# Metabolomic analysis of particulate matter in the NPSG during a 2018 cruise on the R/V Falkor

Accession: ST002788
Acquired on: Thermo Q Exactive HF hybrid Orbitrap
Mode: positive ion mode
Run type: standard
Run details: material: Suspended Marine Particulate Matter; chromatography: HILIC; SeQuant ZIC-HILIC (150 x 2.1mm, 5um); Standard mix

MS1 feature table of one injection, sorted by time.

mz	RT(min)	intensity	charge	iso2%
153.127	20.56	3.5e4	-	-
84.064	20.56	3.5e4	-	-
288.180	20.59	3.3e4	-	-
352.980	20.61	4.7e4	-	-
240.986	20.62	4.1e4	-	-
102.029	20.62	3.4e4	-	-
150.027	20.65	6.6e4	-	-
255.159	20.65	4.0e4	-	-
136.000	20.65	3.4e4	-	-
414.981	20.67	4.3e4	-	-
167.071	20.68	3.6e4	-	-
142.123	20.68	3.4e4	-	-
123.394	20.68	3.3e4	-	-
95.050	20.70	1.3e5	-	-
199.133	20.70	3.6e4	-	-
128.071	20.70	3.5e4	-	-
276.181	20.70	3.3e4	-	-
218.003	20.71	4.3e4	-	-
136.996	20.71	3.8e4	-	-
115.964	20.71	3.8e4	-	-
215.972	20.71	3.5e4	-	-
284.295	20.73	3.5e4	-	-
117.989	20.74	3.5e4	-	-
119.036	20.76	7.0e4	-	-
242.020	20.76	3.9e4	-	-
101.028	20.77	8.6e4	-	-
120.033	20.80	8.6e4	-	-
238.988	20.82	1.2e5	-	-
140.082	20.82	5.5e4	-	-
216.969	20.84	3.5e4	-	-
219.047	20.85	3.3e4	-	-
260.149	20.85	3.3e4	-	-
122.970	20.90	4.0e4	-	-
217.006	20.90	3.7e4	-	-
142.035	20.93	8.7e4	-	-
237.954	20.94	6.6e4	-	-
302.925	20.97	1.2e5	-	-
304.922	20.97	4.9e4	-	-
224.988	20.97	3.5e4	-	-
328.904	20.99	5.1e4	-	-
369.898	20.99	4.8e4	-	-
434.869	20.99	4.8e4	-	-
303.926	20.99	4.2e4	-	-
368.897	21.00	1.1e5	-	-
221.023	21.00	1.0e5	-	-
267.977	21.00	6.5e4	-	-
200.005	21.00	4.0e4	-	-
370.895	21.00	3.8e4	-	-
180.998	21.02	3.3e4	-	-
95.049	21.03	1.2e5	-	-
179.997	21.05	1.2e5	-	-
198.007	21.05	1.1e5	-	-
154.948	21.05	8.6e4	-	-
225.984	21.05	5.0e4	-	-
614.786	21.05	4.4e4	-	-
181.994	21.05	3.5e4	-	-
223.987	21.06	1.3e5	-	-
180.960	21.06	6.5e4	-	-
289.958	21.06	5.4e4	-	-
178.963	21.08	2.5e5	-	-
179.964	21.08	6.7e4	-	-
165.030	21.08	5.6e4	-	-
212.212	21.08	3.7e4	-	-
277.199	21.08	3.6e4	-	-
222.953	21.09	1.7e5	1	38
204.942	21.09	1.0e5	-	-
245.969	21.09	8.4e4	-	-
141.996	21.09	5.4e4	-	-
218.955	21.11	2.0e5	-	-
165.012	21.11	1.7e5	-	-
220.920	21.11	1.4e5	-	-
260.912	21.11	1.3e5	-	-
140.017	21.11	1.2e5	-	-
376.878	21.11	1.1e5	-	-
196.973	21.11	9.3e4	-	-
300.904	21.11	8.1e4	-	-
82.978	21.11	7.4e4	-	-
720.755	21.11	6.6e4	-	-
220.953	21.11	6.3e4	-	-
360.323	21.11	3.9e4	-	-
482.842	21.12	2.1e5	-	-
203.956	21.12	1.5e5	-	-
288.924	21.12	1.0e5	-	-
85.077	21.12	7.1e4	-	-
656.778	21.12	5.8e4	-	-
285.928	21.14	2.0e5	-	-
286.924	21.14	1.8e5	-	-
310.906	21.14	1.3e5	-	-
71.030	21.14	5.4e4	-	-
548.815	21.15	2.4e5	-	-
144.928	21.15	2.0e5	-	-
91.543	21.15	1.3e5	-	-
189.957	21.15	1.2e5	-	-
484.840	21.15	1.1e5	-	-
90.526	21.15	1.0e5	-	-
522.835	21.15	7.6e4	-	-
326.884	21.15	7.4e4	-	-
329.157	21.15	5.4e4	-	-
327.141	21.15	3.9e4	-	-
483.844	21.17	8.2e4	-	-
237.146	21.17	6.8e4	-	-
334.898	21.19	1.5e5	-	-
391.866	21.19	1.2e5	-	-
62.956	21.20	7.5e4	-	-
266.929	21.22	2.4e5	-	-
242.914	21.22	1.8e5	-	-
505.839	21.22	1.6e5	-	-
561.808	21.22	1.6e5	-	-
588.806	21.23	1.6e5	-	-
229.950	21.23	1.6e5	-	-
163.978	21.23	1.3e5	-	-
550.812	21.23	1.2e5	-	-
615.301	21.23	9.0e4	-	-
111.040	21.23	9.0e4	-	-
426.850	21.24	1.9e5	-	-
139.123	21.24	1.4e5	-	-
227.970	21.24	8.2e4	-	-
111.056	21.24	7.8e4	-	-
537.874	21.26	2.4e5	-	-
440.830	21.26	2.3e5	-	-
475.874	21.26	2.3e5	-	-
413.874	21.26	2.0e5	-	-
480.822	21.26	1.8e5	-	-
654.778	21.26	1.5e5	-	-
443.904	21.26	1.3e5	-	-
586.786	21.26	1.2e5	-	-
497.831	21.26	1.1e5	-	-
84.056	21.26	8.1e4	-	-
349.881	21.27	1.5e5	-	-
467.348	21.27	9.1e4	-	-
583.807	21.29	2.4e5	-	-
610.802	21.29	2.0e5	-	-
444.873	21.29	1.8e5	-	-
652.759	21.30	1.7e5	-	-
542.814	21.30	1.4e5	-	-
209.942	21.30	1.2e5	-	-
660.779	21.30	1.2e5	-	-
254.932	21.30	1.1e5	-	-
760.752	21.30	1.1e5	-	-
489.831	21.30	1.1e5	-	-
248.931	21.32	1.6e5	-	-
234.077	21.32	1.6e5	-	-
696.853	21.33	2.5e5	-	-
719.302	21.33	2.0e5	-	-
782.737	21.35	2.3e5	-	-
646.308	21.35	1.6e5	-	-
317.916	21.35	1.5e5	-	-
863.814	21.35	1.4e5	-	-
104.993	21.35	1.1e5	-	-
294.913	21.35	9.3e4	-	-
546.794	21.36	2.2e5	-	-
677.775	21.36	2.2e5	-	-
874.303	21.36	1.4e5	-	-
876.275	21.36	1.2e5	-	-
316.921	21.36	1.2e5	-	-
227.258	21.38	2.4e5	-	-
761.293	21.38	2.1e5	2	-
866.720	21.38	2.0e5	-	-
635.821	21.38	1.8e5	-	-
454.843	21.38	1.5e5	-	-
245.079	21.38	1.1e5	-	-
711.757	21.39	2.5e5	-	-
792.294	21.39	2.4e5	2	-
790.322	21.39	2.1e5	-	-
128.990	21.39	1.1e5	-	-
571.347	21.41	2.5e5	-	-
832.314	21.41	2.3e5	-	-
773.755	21.41	2.2e5	-	-
877.746	21.41	2.1e5	-	-
186.957	21.41	2.0e5	-	-
895.784	21.41	1.9e5	-	-
805.759	21.41	1.8e5	-	-
142.967	21.41	1.5e5	-	-
510.851	21.42	2.5e5	-	-
531.835	21.42	2.2e5	-	-
593.329	21.42	2.2e5	-	-
613.838	21.42	2.1e5	-	-
359.922	21.42	2.0e5	-	-
827.740	21.42	1.6e5	-	-
73.532	21.42	1.5e5	-	-
584.310	21.42	1.4e5	-	-
783.777	21.44	2.3e5	-	-
102.975	21.44	2.1e5	-	-
529.356	21.44	1.9e5	-	-
740.817	21.44	1.6e5	-	-
699.291	21.44	1.4e5	-	-
700.798	21.44	1.3e5	-	-
235.850	21.44	1.3e5	-	-
652.759	21.44	1.3e5	-	-
128.845	21.45	2.0e5	-	-
65.020	21.45	1.7e5	-	-
64.987	21.45	1.6e5	-	-
233.991	21.45	1.3e5	-	-
886.764	21.47	2.5e5	-	-
837.727	21.47	2.4e5	-	-
834.285	21.47	2.3e5	-	-
604.317	21.47	2.1e5	-	-
846.747	21.47	2.1e5	-	-
635.321	21.47	1.9e5	-	-
753.747	21.47	1.8e5	-	-
333.902	21.47	1.7e5	-	-
531.325	21.47	1.6e5	-	-
668.294	21.47	1.4e5	-	-
188.948	21.47	1.1e5	-	-
334.865	21.48	2.2e5	-	-
209.973	21.48	2.2e5	-	-
688.302	21.48	2.1e5	-	-
730.294	21.48	2.0e5	-	-
646.309	21.48	2.0e5	-	-
748.331	21.48	1.8e5	2	-
157.083	21.48	1.6e5	-	-
111.056	21.48	1.4e5	-	-
478.341	21.50	2.3e5	-	-
475.874	21.50	2.1e5	-	-
129.062	21.50	2.1e5	-	-
520.336	21.50	2.1e5	-	-
678.815	21.50	2.0e5	-	-
506.834	21.50	9.7e4	-	-
750.303	21.51	2.3e5	-	-
542.318	21.51	2.3e5	-	-
447.348	21.51	1.7e5	-	-
128.817	21.51	1.5e5	-	-
60.045	21.53	2.5e5	-	-
83.038	21.53	2.4e5	-	-
83.536	21.53	2.1e5	-	-
94.547	21.53	1.9e5	-	-
